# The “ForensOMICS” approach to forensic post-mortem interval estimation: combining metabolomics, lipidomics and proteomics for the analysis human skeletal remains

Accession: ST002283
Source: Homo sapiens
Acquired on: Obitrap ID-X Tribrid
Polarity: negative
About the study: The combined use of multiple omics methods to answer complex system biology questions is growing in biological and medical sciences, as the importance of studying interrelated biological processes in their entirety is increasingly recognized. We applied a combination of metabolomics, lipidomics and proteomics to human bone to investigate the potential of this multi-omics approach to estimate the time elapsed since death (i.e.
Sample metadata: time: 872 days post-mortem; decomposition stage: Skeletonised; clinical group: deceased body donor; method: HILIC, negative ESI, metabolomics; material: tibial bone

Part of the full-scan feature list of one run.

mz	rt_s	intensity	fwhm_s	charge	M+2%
777.549	337	1.2e5	17	1	-
1018.683	337	1.1e5	36	-	-
991.665	337	9.7e4	68	-	-
923.641	337	8.6e4	47	1	-
793.490	337	6.5e4	9	1	-
849.643	337	5.7e4	16	-	-
446.261	337	5.1e4	10	-	-
1043.696	337	5.0e4	13	-	-
446.904	337	1.1e5	168	-	-
812.594	337	6.2e4	29	-	-
641.453	337	5.8e4	10	1	-
715.514	338	5.6e4	12	-	-
611.465	338	4.5e4	7	-	-
526.446	338	1.4e5	6	1	-
819.559	338	6.5e4	17	-	-
832.636	338	4.6e4	25	-	-
516.417	338	4.4e4	6	-	-
740.574	338	4.4e4	12	-	-
816.605	339	2.2e5	13	-	-
668.472	339	8.5e4	13	-	-
828.590	339	7.5e4	18	-	-
513.333	339	5.2e4	5	-	-
773.376	339	5.2e4	17	-	-
822.576	339	4.5e4	20	-	-
779.565	340	2.7e5	15	-	-
866.636	340	7.6e4	8	-	-
582.878	340	6.2e4	54	-	-
811.590	341	9.3e4	36	-	-
769.581	341	6.5e4	18	-	-
854.604	341	1.1e5	29	-	-
940.714	341	6.8e4	25	-	-
829.583	341	4.8e4	24	-	-
1049.747	341	4.7e4	19	-	-
1017.734	341	4.4e4	19	-	-
900.644	341	4.3e4	28	-	-
985.690	342	1.3e5	31	-	-
943.664	342	6.9e4	22	-	-
875.584	342	5.5e4	15	1	-
757.581	342	4.8e4	25	-	-
794.620	343	5.2e4	14	-	-
